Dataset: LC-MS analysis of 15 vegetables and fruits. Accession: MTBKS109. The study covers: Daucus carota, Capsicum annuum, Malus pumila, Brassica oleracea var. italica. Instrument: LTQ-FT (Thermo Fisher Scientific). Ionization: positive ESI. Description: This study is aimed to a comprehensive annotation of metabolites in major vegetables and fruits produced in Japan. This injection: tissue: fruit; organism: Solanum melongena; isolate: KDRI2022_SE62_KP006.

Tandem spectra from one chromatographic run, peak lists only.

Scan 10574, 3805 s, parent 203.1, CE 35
203.0 56
185.0 1000

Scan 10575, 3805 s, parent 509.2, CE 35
495.5 34
492.5 26
491.3 136
490.6 168
465.2 55
463.2 31
448.6 25
437.0 36
430.2 26
407.3 29
360.2 52
317.1 1000
299.2 83
283.2 38

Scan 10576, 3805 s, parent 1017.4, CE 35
1000.2 308
999.5 497
990.3 253
986.8 246
973.5 1000
930.4 338
699.8 115
696.3 135
693.5 367
690.3 229
689.6 146
682.1 130
591.4 123
430.4 115

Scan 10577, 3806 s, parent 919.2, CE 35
901.5 66
900.4 103
781.5 21
757.2 1000
756.5 87
465.1 197
303.0 657

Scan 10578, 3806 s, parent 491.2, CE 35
480.2 44
474.3 327
451.1 45
403.1 43
362.4 97
351.3 64
317.1 80
306.3 59
300.2 1000
299.2 343
292.8 50
292.1 60
203.0 45
176.9 41

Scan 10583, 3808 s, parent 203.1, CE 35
203.0 36
185.0 1000

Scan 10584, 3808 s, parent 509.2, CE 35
491.4 118
490.6 111
465.3 87
462.8 28
449.3 65
433.3 30
385.5 45
335.1 41
330.4 26
317.7 31
317.0 1000
299.2 119
291.3 31
281.2 28

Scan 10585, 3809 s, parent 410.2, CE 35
393.2 35
392.3 155
391.5 89
374.8 1000
364.4 61
357.0 580
356.4 28
253.1 28
249.0 321
248.3 115
233.1 29
231.0 867
145.0 40
126.9 177

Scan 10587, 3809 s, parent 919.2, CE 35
901.5 42
900.5 97
781.4 24
757.0 1000
530.4 26
465.2 202
464.6 29
303.0 642

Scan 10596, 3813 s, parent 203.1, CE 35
203.0 44
185.0 1000

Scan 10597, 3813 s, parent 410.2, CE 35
392.3 83
391.4 45
375.1 950
374.3 235
364.4 189
357.0 835
266.0 32
252.9 22
249.1 212
248.4 119
233.0 27
230.8 1000
145.0 22
126.9 204

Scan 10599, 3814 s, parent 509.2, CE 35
500.1 63
491.4 327
490.6 180
481.8 45
465.2 51
451.2 44
442.3 47
440.4 55
396.3 61
317.2 1000
299.1 256
289.2 80
281.1 53
223.1 57

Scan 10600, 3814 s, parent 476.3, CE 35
459.3 21
458.1 68
335.2 1000

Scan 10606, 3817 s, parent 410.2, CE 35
392.3 108
391.3 21
375.0 1000
374.1 95
364.3 337
357.0 603
266.1 32
254.2 23
249.0 270
248.1 69
230.8 981
213.0 40
144.9 26
126.9 204

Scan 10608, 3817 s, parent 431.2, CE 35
421.5 185
413.3 831
412.2 446
399.1 529
398.1 1000
395.3 271
387.2 376
386.2 406
380.9 101
377.2 93
371.0 111
367.4 97
239.1 114
196.0 86

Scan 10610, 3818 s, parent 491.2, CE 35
483.3 116
474.3 793
473.6 192
431.4 145
412.4 87
410.8 133
380.1 69
351.2 872
338.2 143
334.2 70
300.2 1000
299.1 603
293.2 112
163.1 81

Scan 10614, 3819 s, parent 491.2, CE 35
473.3 59
472.4 23
433.3 21
431.1 23
299.1 1000
281.1 37

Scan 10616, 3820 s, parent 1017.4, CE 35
1000.6 274
999.2 1000
985.7 605
973.1 718
856.9 216
854.7 679
838.4 363
825.0 421
757.2 247
695.7 219
677.4 731
615.9 283
555.4 288
544.5 210

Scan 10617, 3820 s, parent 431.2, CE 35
430.9 181
413.3 681
412.5 686
399.3 295
398.2 1000
395.4 227
387.2 707
386.3 522
385.2 129
340.9 182
337.5 165
291.1 126
285.4 125
140.9 131

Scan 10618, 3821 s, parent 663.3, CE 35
645.9 241
645.0 1000
627.2 219
619.3 382
607.4 60
577.5 59
501.4 66
499.1 63
483.3 79
464.0 78
453.5 123
452.9 106
337.4 271
316.7 54

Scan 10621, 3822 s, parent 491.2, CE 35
473.3 146
454.2 25
299.2 1000
271.1 21
163.0 27

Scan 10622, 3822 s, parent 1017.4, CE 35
999.5 320
998.9 842
988.8 204
973.6 762
972.7 689
971.2 429
940.4 253
931.0 595
869.0 357
828.8 1000
817.3 249
720.3 244
669.5 260
648.6 270

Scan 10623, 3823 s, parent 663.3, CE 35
663.4 133
648.4 125
647.3 127
645.3 1000
644.6 405
627.3 925
619.5 639
617.2 242
607.4 178
563.2 221
476.1 121
471.1 153
360.8 146
337.3 184

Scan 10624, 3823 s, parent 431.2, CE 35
421.5 205
413.2 1000
412.4 414
398.4 940
397.5 192
387.3 632
386.4 536
373.9 164
340.4 159
327.3 225
321.0 195
293.0 430
275.3 166
196.0 409

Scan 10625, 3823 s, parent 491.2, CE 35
474.4 381
448.3 64
446.2 66
431.1 165
380.2 86
375.2 73
358.3 55
351.3 300
333.4 69
300.2 1000
299.4 550
282.2 51
257.9 68
162.9 52

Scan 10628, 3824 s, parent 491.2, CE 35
473.4 49
472.8 26
450.0 21
299.1 1000

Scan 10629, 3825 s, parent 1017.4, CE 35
1003.3 586
999.5 468
998.8 573
972.7 500
855.5 596
837.3 508
807.3 345
794.7 1000
764.4 404
763.7 351
716.5 553
692.5 467
682.2 415
669.2 469

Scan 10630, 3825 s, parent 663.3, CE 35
645.5 892
644.7 876
627.2 974
619.4 1000
608.4 243
607.2 216
599.0 183
577.5 160
566.1 319
505.0 186
471.3 176
453.0 148
420.0 231
337.1 428

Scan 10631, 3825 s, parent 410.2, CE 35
394.3 188
393.3 546
392.4 242
375.8 1000
365.3 825
364.3 981
358.2 585
357.6 143
250.1 141
249.2 122
231.9 408
230.9 430
128.0 99
126.8 161

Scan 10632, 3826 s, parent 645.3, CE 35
627.7 150
627.0 864
613.3 190
609.3 511
453.2 980
452.2 61
439.1 88
435.3 1000
425.4 83
417.2 93
411.4 187
407.3 162
393.2 58
337.2 136

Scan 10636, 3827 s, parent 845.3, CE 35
827.2 1000
759.9 592
755.8 608
754.3 444
716.3 495
700.7 345
684.7 365
683.4 495
642.9 895
632.3 644
631.1 322
567.5 343
528.1 656
472.6 357

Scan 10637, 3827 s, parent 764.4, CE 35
747.4 504
746.5 1000
745.6 266
602.4 58
601.5 46
583.3 69
543.4 423
526.5 57
525.6 83
514.5 56
513.3 55
512.4 249
473.4 88
222.1 204

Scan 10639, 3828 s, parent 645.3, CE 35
627.2 471
626.5 57
613.3 140
609.2 496
539.2 55
501.2 59
483.4 55
453.3 597
452.6 72
435.3 1000
417.2 118
411.2 181
321.4 60
247.5 59

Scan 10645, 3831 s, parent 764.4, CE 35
748.5 62
747.5 613
746.5 1000
745.4 142
728.4 54
600.5 57
544.4 66
543.3 574
526.3 116
525.2 107
514.3 73
512.3 198
473.3 133
222.1 225

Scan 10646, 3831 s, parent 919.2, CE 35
901.5 32
900.5 105
882.4 23
757.1 1000
530.4 22
465.1 204
464.4 48
303.1 592

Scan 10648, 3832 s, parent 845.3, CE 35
827.7 594
826.9 1000
825.8 545
801.7 413
771.6 285
716.7 376
706.6 394
681.6 390
671.6 395
623.3 577
570.2 413
553.6 473
461.1 423
349.4 330

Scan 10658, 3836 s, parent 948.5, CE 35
904.5 1000
802.4 201
758.5 70
716.5 197
570.4 88
408.3 266
390.4 59

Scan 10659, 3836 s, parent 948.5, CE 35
905.5 510
904.5 1000
803.4 68
802.5 169
759.4 32
758.5 65
717.5 76
716.4 201
571.4 25
570.4 66
409.3 74
408.4 314
390.3 67

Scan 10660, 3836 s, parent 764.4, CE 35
748.6 46
747.5 610
746.5 1000
745.7 125
600.5 53
544.5 50
543.3 543
526.3 120
525.5 106
512.4 172
508.5 46
473.4 131
293.1 57
222.1 206

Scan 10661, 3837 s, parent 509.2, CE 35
491.4 166
490.7 210
477.0 39
465.3 52
463.2 40
449.2 34
440.3 31
421.4 28
362.1 36
317.1 1000
299.2 546
293.9 30
281.1 74
162.9 101

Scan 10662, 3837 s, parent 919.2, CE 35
901.7 39
900.6 94
757.0 1000
530.5 31
465.1 196
303.1 648

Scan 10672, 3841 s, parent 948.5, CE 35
904.5 1000
802.4 201
758.5 63
716.4 177
570.4 71
408.3 270
390.3 64

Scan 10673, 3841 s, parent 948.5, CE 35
905.5 539
904.5 1000
803.5 66
802.4 173
759.5 36
758.5 72
717.6 77
716.4 209
571.4 32
570.4 89
409.4 88
408.4 344
390.3 69

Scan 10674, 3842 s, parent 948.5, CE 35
906.5 449
905.5 1000
804.5 49
803.4 109
759.4 66
718.5 52
717.5 154
716.6 52
571.4 59
410.4 32
409.3 194
408.3 154
391.3 30
390.3 44

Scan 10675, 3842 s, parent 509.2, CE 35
491.1 212
467.8 24
453.2 24
411.4 51
385.3 39
361.2 35
317.1 1000
299.2 371
281.1 47
267.0 20

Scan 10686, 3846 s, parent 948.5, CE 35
904.5 1000
802.5 210
758.5 72
716.5 188
570.4 71
408.3 266
390.3 59

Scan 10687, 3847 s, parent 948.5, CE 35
905.5 536
904.5 1000
803.4 73
802.4 187
759.4 34
758.4 70
717.5 85
716.5 194
571.5 26
570.4 82
409.3 91
408.4 347
390.3 69

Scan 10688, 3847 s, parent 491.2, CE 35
473.2 63
459.2 21
361.1 26
336.8 25
299.1 1000
281.0 27

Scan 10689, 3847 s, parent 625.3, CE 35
488.1 98
462.2 1000
351.2 130
325.1 669
307.1 89
299.2 47
293.1 35

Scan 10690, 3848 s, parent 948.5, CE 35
906.5 415
905.5 1000
804.5 44
803.4 143
759.5 47
718.5 43
717.5 137
716.6 43
571.5 52
570.4 31
409.3 179
408.3 139
391.4 40
390.4 41

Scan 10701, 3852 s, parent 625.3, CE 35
488.1 79
462.2 1000
351.2 137
325.1 659
307.2 82
299.1 55
293.1 34

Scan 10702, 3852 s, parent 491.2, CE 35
473.1 45
455.1 24
446.1 23
393.5 36
299.1 1000
281.0 69
162.9 27

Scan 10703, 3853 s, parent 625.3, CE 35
489.1 98
488.2 62
463.2 1000
462.2 570
352.1 107
351.1 98
326.1 519
325.1 494
308.1 91
307.1 56
300.1 37
299.1 69
294.1 22
293.1 25

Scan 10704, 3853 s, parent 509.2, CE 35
491.6 33
490.9 218
473.4 56
466.6 40
449.6 81
437.4 39
422.3 48
379.6 49
378.0 34
368.2 116
317.1 1000
299.1 761
281.2 128
241.3 35

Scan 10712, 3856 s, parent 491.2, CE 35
473.2 67
299.1 1000
281.1 38

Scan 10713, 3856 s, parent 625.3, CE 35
488.1 81
462.2 1000
351.1 135
325.1 705
307.1 96
299.2 53
293.1 26

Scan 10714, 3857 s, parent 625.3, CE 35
489.1 81
488.0 37
463.2 1000
462.2 398
352.2 118
351.1 69
326.1 421
325.1 489
308.1 42
307.0 55
299.2 32
293.3 27

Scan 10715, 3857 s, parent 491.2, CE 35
475.4 59
474.3 237
454.3 61
446.8 57
421.3 41
410.8 38
403.2 63
351.3 59
319.5 45
300.2 1000
299.1 421
282.1 62
277.9 43
209.1 225

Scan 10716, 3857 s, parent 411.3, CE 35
399.4 103
394.4 89
393.3 1000
392.2 130
379.2 150
375.7 199
365.2 108
358.1 142
323.3 168
283.2 122
249.5 117
232.1 100
230.9 187
177.0 86

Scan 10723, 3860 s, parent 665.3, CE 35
647.0 1000
638.5 139
629.1 220
611.0 179
589.2 112
533.4 144
525.4 120
508.7 113
478.7 256
455.4 137
437.4 107
320.2 174
292.8 132
223.0 118

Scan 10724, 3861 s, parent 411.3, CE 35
394.4 107
393.3 1000
392.3 78
379.2 149
376.0 171
375.3 119
370.2 150
365.4 94
358.2 68
351.2 79
255.2 92
232.0 129
230.9 103
211.0 121

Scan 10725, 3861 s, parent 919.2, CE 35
901.4 53
900.5 94
757.0 1000
465.0 209
303.1 661

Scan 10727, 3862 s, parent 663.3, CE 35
646.3 164
645.2 1000
644.6 226
635.7 171
626.8 185
619.4 245
617.1 200
599.8 152
571.2 124
501.3 206
383.4 124
355.5 166
337.2 292
291.2 196

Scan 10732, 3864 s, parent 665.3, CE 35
647.7 184
646.9 1000
629.4 150
628.7 271
621.4 135
578.8 107
561.0 120
559.6 169
503.2 155
489.3 170
485.2 241
473.1 426
298.1 97
293.4 104

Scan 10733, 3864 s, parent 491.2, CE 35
482.8 65
475.2 123
474.3 177
473.3 95
439.2 70
419.7 51
403.3 99
351.3 130
349.1 51
335.1 38
300.2 1000
299.1 677
255.3 41
209.1 74

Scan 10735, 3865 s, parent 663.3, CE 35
645.0 1000
630.3 113
627.3 63
619.6 194
609.2 65
537.9 64
517.0 122
501.1 74
491.4 71
445.3 135
413.3 63
377.4 69
337.2 214
329.2 62

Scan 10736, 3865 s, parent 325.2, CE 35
307.1 647
289.2 128
269.1 1000
268.1 889
267.1 22
249.2 57
247.3 25
223.1 22
213.2 24
212.2 38
171.1 25

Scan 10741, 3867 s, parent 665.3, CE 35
648.4 127
647.3 1000
646.1 300
629.4 281
533.5 175
485.2 239
473.4 308
455.4 344
454.8 131
444.9 110
359.3 117
311.0 156
273.3 102
249.0 100

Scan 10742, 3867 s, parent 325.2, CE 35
307.1 605
289.1 141
279.1 29
271.2 22
269.1 920
268.1 1000
265.1 24
249.1 100
247.3 40
213.1 58
212.0 42
170.9 37

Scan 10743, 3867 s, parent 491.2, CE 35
474.2 262
473.3 143
460.1 63
447.3 93
446.3 55
376.4 51
351.2 212
350.3 53
315.5 81
313.0 61
300.2 1000
299.1 417
228.9 60
163.0 60

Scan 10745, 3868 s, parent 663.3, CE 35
646.6 90
645.4 834
644.7 1000
635.4 124
627.1 136
619.6 185
533.7 126
532.3 96
508.8 108
501.5 196
434.3 119
337.5 107
336.7 102
216.0 88

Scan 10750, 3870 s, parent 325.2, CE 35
307.2 355
306.3 45
289.3 62
271.2 23
269.1 503
268.1 1000
267.0 22
249.0 82
212.1 38
171.0 27

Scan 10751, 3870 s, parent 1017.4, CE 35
999.7 125
999.1 1000
989.4 121
979.4 116
973.4 183
972.6 117
943.3 293
921.0 163
845.6 149
743.6 152
726.0 109
669.4 184
472.5 108
417.2 286

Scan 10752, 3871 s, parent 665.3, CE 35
648.0 603
638.2 270
622.3 299
584.9 285
532.1 267
528.2 358
519.4 1000
504.2 249
483.4 223
456.3 268
438.4 228
429.8 245
381.4 230
255.0 303

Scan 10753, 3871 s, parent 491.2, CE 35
484.8 81
483.9 63
475.1 696
447.4 60
435.4 61
433.2 117
403.3 199
331.3 69
319.2 52
318.0 52
301.0 1000
299.2 77
283.2 135
254.9 57

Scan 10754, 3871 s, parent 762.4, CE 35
746.5 133
745.4 980
744.4 1000
727.6 73
726.5 55
691.3 72
687.4 42
674.3 58
673.4 136
600.3 43
512.4 54
471.1 70
454.3 41
404.4 38

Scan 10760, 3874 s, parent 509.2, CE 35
500.6 53
491.7 50
490.9 267
465.4 41
463.2 59
449.6 41
447.4 59
423.3 37
413.3 45
365.3 49
317.1 1000
299.1 787
281.1 81
275.2 37

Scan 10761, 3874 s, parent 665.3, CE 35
656.9 598
648.4 1000
647.4 908
606.7 664
584.1 363
490.7 452
488.4 319
474.3 815
467.1 493
456.4 577
455.3 327
335.1 312
294.2 469
254.5 403

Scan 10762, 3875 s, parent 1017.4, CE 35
999.5 902
998.7 872
968.9 564
919.7 359
888.3 365
853.5 663
849.7 449
771.2 749
764.3 1000
745.1 436
726.4 535
692.5 682
533.6 646
353.4 719

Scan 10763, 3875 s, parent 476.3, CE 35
458.1 115
415.2 27
335.2 1000
243.1 28

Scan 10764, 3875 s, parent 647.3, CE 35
630.2 34
629.3 1000
611.3 405
601.3 53
510.0 73
473.1 123
467.3 42
455.4 341
454.7 112
437.3 276
418.9 52
409.2 46
339.1 42
294.9 42

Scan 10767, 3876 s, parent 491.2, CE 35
473.2 99
299.1 1000
281.0 33

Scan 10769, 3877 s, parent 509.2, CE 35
491.1 387
490.2 109
474.1 45
463.3 78
453.3 56
446.3 45
393.1 48
378.2 48
368.4 66
323.2 50
317.2 1000
299.1 862
281.1 184
163.0 53

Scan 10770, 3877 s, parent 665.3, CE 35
648.6 936
647.9 1000
606.8 243
592.3 505
570.5 285
564.8 458
519.4 732
502.6 225
482.4 220
474.2 293
467.7 375
456.1 699
420.1 521
347.5 352

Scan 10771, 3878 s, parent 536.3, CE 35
522.8 29
519.4 48
518.3 1000
506.9 38
503.7 22
500.5 120
462.9 22
407.4 54
406.8 54
324.2 28
283.5 25
183.9 36

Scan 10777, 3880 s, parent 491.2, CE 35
481.6 25
473.0 71
299.2 1000
281.1 26
163.0 22

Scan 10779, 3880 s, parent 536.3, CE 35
518.2 1000
501.4 30
477.2 31
461.2 27
407.3 76
313.1 23
283.9 27
184.0 36

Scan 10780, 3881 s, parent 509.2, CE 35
491.5 247
490.8 196
480.8 48
465.3 73
378.3 33
375.3 49
368.2 87
367.6 36
350.7 28
319.3 43
317.1 1000
299.1 796
281.0 118
219.1 52

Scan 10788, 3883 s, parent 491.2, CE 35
473.2 78
386.8 30
299.1 1000
281.2 51
255.1 22

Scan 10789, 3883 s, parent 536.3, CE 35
522.4 30
518.9 38
518.2 1000
500.5 25
472.3 35
467.8 32
450.6 29
407.4 29
357.2 28
302.8 24

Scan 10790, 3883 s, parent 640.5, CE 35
627.0 114
624.3 246
623.3 445
622.4 555
621.7 166
616.1 112
570.5 136
560.6 118
511.0 131
330.2 383
316.3 1000
311.9 119
294.5 236
222.1 127
